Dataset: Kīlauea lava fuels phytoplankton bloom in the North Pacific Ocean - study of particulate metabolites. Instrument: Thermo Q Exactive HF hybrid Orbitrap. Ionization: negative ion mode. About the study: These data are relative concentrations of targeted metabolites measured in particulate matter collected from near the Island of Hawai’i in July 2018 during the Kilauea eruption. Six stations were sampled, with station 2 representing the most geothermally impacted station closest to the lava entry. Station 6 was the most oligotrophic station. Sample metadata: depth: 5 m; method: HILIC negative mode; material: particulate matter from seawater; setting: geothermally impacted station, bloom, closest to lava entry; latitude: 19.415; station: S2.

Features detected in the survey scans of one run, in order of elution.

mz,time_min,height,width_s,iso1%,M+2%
292.8919,4.95,1.3e5,28,-,-
206.1629,4.95,9.0e4,20,-,-
195.0819,4.95,7.4e4,18,-,-
103.0390,4.98,2.7e5,199,-,-
227.7526,5.00,1.2e5,28,-,-
61.0094,5.00,8.6e4,9,-,-
165.0186,5.00,6.7e4,13,-,-
214.0804,5.01,3.0e5,65,-,-
125.8991,5.01,2.2e5,15,-,-
411.0904,5.01,1.0e5,57,-,-
61.0093,5.03,1.3e5,33,-,-
60.9746,5.03,1.2e5,10,-,-
150.0855,5.03,9.8e4,44,-,-
61.0064,5.03,8.8e4,6,-,-
473.2835,5.06,1.2e5,37,-,-
156.9432,5.06,1.0e5,21,-,-
325.1848,5.06,9.6e4,21,-,-
355.0984,5.06,6.1e4,7,-,-
60.9669,5.07,2.1e5,27,-,-
217.1192,5.07,8.0e4,8,-,-
206.0466,5.09,1.3e5,39,-,-
310.9027,5.09,1.2e5,17,-,-
89.0233,5.09,1.0e5,63,-,-
134.8643,5.09,7.9e4,16,-,-
109.0397,5.10,1.9e5,3,-,-
174.9542,5.10,1.2e5,19,-,-
155.9462,5.12,1.2e5,15,-,-
60.8695,5.14,3.5e5,20,-,-
60.9739,5.14,1.7e5,26,-,-
232.9247,5.14,1.5e5,32,-,-
194.9396,5.14,1.1e5,65,-,-
124.9904,5.14,8.2e4,7,-,-
130.9303,5.14,7.4e4,24,-,-
185.0032,5.15,9.4e4,12,-,-
268.0716,5.17,9.3e4,9,-,-
73.0283,5.18,2.7e5,49,-,-
227.7483,5.18,1.4e5,30,-,-
208.9343,5.18,1.4e5,55,-,-
366.0358,5.18,1.1e5,37,-,-
357.0623,5.18,9.8e4,23,-,-
164.0347,5.18,9.5e4,21,-,-
98.0236,5.18,6.5e4,7,-,-
86.0235,5.18,5.4e4,7,-,-
60.9566,5.20,2.3e5,28,-,-
173.9569,5.20,1.8e5,14,-,-
250.1452,5.21,1.2e5,10,-,-
311.1693,5.21,9.7e4,14,-,-
128.0344,5.21,6.6e4,4,-,-
112.9981,5.21,6.0e4,6,-,-
61.0170,5.23,3.6e5,17,-,-
438.8079,5.23,3.0e5,11,-,-
440.8061,5.23,1.3e5,9,-,-
340.9081,5.23,1.1e5,22,-,-
129.0912,5.23,8.6e4,14,-,-
60.9672,5.24,2.7e5,15,-,-
61.0036,5.24,1.2e5,17,-,-
224.8035,5.26,2.1e5,10,-,-
304.7709,5.26,1.7e5,13,-,-
306.7692,5.26,1.6e5,11,-,-
360.7155,5.26,8.1e4,6,-,-
527.7409,5.26,7.8e4,6,-,-
270.7516,5.26,4.7e4,5,-,-
137.0268,5.27,6.3e4,6,-,-
226.8011,5.30,1.5e5,9,-,-
443.6448,5.30,8.7e4,5,-,-
60.8695,5.32,3.6e5,6,-,-
318.7379,5.32,2.8e5,8,-,-
74.9926,5.32,1.9e5,15,-,-
61.0268,5.32,1.8e5,28,-,-
152.0379,5.33,2.5e5,15,-,-
235.9537,5.33,2.1e5,17,-,-
72.9919,5.33,1.7e5,55,-,-
207.8650,5.35,7.3e4,18,-,-
61.0027,5.37,1.7e5,15,-,-
154.0866,5.37,1.5e5,92,-,-
106.0400,5.38,3.5e5,7,-,-
60.9745,5.38,9.1e4,11,-,-
61.0101,5.40,1.3e5,20,-,-
159.8860,5.40,7.8e4,6,-,-
117.0910,5.40,4.9e4,6,-,-
63.9914,5.41,2.1e5,18,-,-
248.8938,5.41,1.5e5,7,-,-
221.8745,5.41,1.2e5,9,-,-
161.9130,5.41,1.1e5,11,-,-
243.8994,5.41,8.1e4,6,-,-
223.8724,5.43,9.9e4,6,-,-
250.1452,5.43,8.9e4,14,-,-
93.9719,5.43,6.6e4,8,-,-
273.0766,5.46,3.2e5,14,-,-
437.8033,5.46,1.1e5,11,-,-
62.9842,5.46,8.1e4,13,-,-
88.0029,5.47,9.3e4,50,-,-
417.8391,5.47,7.0e4,8,-,-
193.0663,5.49,8.2e4,30,-,-
419.8368,5.49,5.9e4,9,-,-
106.0400,5.52,3.8e5,6,-,-
227.7509,5.52,9.8e4,14,-,-
162.8928,5.52,8.6e4,19,-,-
206.1630,5.52,6.2e4,7,-,-
61.0359,5.53,1.5e5,14,-,-
61.0100,5.53,1.0e5,6,-,-
92.0494,5.56,2.4e5,27,-,-
377.1429,5.58,9.5e4,14,-,-
172.0068,5.60,2.4e5,15,-,-
196.8663,5.60,1.0e5,32,-,-
152.0346,5.60,9.3e4,40,-,-
137.0267,5.60,6.5e4,7,-,-
124.9905,5.60,5.8e4,11,-,-
194.0306,5.61,1.3e5,20,-,-
214.0801,5.63,2.8e5,29,-,-
61.0273,5.63,1.8e5,10,-,-
60.9787,5.63,8.6e4,12,-,-
309.1132,5.63,7.5e4,9,-,-
211.2819,5.63,6.9e4,33,-,-
128.0344,5.64,8.2e4,14,-,-
214.0811,5.66,2.7e5,6,-,-
134.8645,5.66,8.0e4,11,-,-
60.9671,5.67,2.3e5,11,-,-
481.1951,5.67,7.2e4,6,-,-
206.1630,5.67,7.0e4,8,-,-
109.9410,5.67,5.9e4,12,-,-
272.0547,5.69,6.9e4,10,-,-
109.0397,5.70,1.6e5,7,-,-
165.0186,5.70,5.7e4,10,-,-
366.0358,5.72,1.1e5,58,-,-
435.8052,5.72,8.0e4,31,-,-
281.0364,5.72,7.4e4,16,-,-
243.0623,5.73,2.9e5,22,-,-
226.1086,5.73,8.0e4,14,-,-
279.0393,5.75,2.3e5,20,-,-
390.1761,5.75,1.8e5,26,28,-
61.0090,5.77,1.1e5,18,-,-
437.8031,5.77,8.5e4,24,-,-
170.0817,5.77,5.9e4,7,-,-
89.0233,5.78,1.1e5,32,-,-
60.9794,5.78,9.6e4,6,-,-
180.0937,5.81,3.2e5,24,-,-
61.0171,5.81,2.5e5,7,-,-
306.0584,5.81,2.5e5,26,-,-
60.9672,5.81,2.2e5,8,-,-
61.0270,5.81,2.0e5,23,-,-
178.0806,5.81,1.7e5,20,-,-
166.0173,5.81,1.2e5,31,-,-
63.9996,5.81,9.1e4,18,-,-
164.0711,5.81,6.2e4,5,-,-
112.0223,5.81,4.8e4,14,-,-
135.0967,5.83,2.3e5,28,-,-
60.9745,5.83,1.1e5,8,-,-
473.2835,5.83,9.4e4,65,-,-
212.8725,5.83,6.5e4,27,-,-
135.9442,5.84,3.8e5,102,-,-
107.0352,5.84,2.1e5,13,-,-
130.9303,5.84,6.0e4,11,-,-
210.0708,5.86,2.0e5,28,-,-
220.9981,5.86,1.6e5,29,-,-
127.8963,5.86,9.8e4,41,-,-
87.0076,5.86,6.7e4,11,-,-
328.9064,5.86,6.1e4,6,-,-
180.0897,5.87,1.3e5,29,-,-
117.0184,5.87,5.0e4,6,-,-
150.0491,5.89,1.1e5,26,-,-
61.0358,5.90,1.6e5,17,-,-
311.1693,5.92,9.7e4,23,-,-
214.0805,5.94,2.7e5,21,-,-
60.9738,5.94,1.6e5,67,-,-
272.8837,5.94,1.3e5,89,-,-
126.9041,5.95,5.0e4,10,-,-
83.0239,5.97,2.4e5,15,-,-
61.0037,5.97,1.2e5,14,-,-
206.0465,5.97,1.1e5,57,-,-
167.0535,5.97,6.2e4,9,-,-
268.0716,5.97,5.4e4,11,-,-
128.0344,5.99,7.3e4,8,-,-
419.8374,5.99,7.0e4,7,-,-
159.8932,5.99,5.1e4,8,-,-
184.0069,6.00,8.9e4,35,-,-
340.9084,6.00,6.3e4,8,-,-
60.9783,6.02,1.1e5,26,-,-
328.9063,6.02,8.7e4,10,-,-
61.0092,6.03,1.2e5,15,-,-
210.9316,6.03,9.5e4,33,-,-
292.8919,6.05,1.6e5,30,-,-
227.7472,6.05,1.3e5,27,-,-
117.9277,6.07,2.0e5,110,-,-
60.9669,6.07,1.5e5,10,-,-
60.9742,6.07,1.1e5,8,-,-
124.9905,6.07,7.1e4,29,-,-
61.0170,6.08,2.1e5,10,-,-
195.9055,6.08,1.5e5,61,-,-
316.8481,6.08,6.4e4,14,-,-
60.8695,6.10,3.7e5,38,-,-
265.1484,6.10,9.0e4,44,-,-
325.1848,6.11,8.3e4,29,-,-
184.0068,6.11,7.2e4,7,-,-
206.1629,6.11,6.0e4,8,-,-
249.9704,6.13,2.2e5,162,-,-
238.1088,6.13,1.0e5,75,-,-
216.8301,6.15,7.4e4,20,-,-
196.8665,6.16,8.9e4,16,-,-
152.0346,6.16,8.8e4,14,-,-
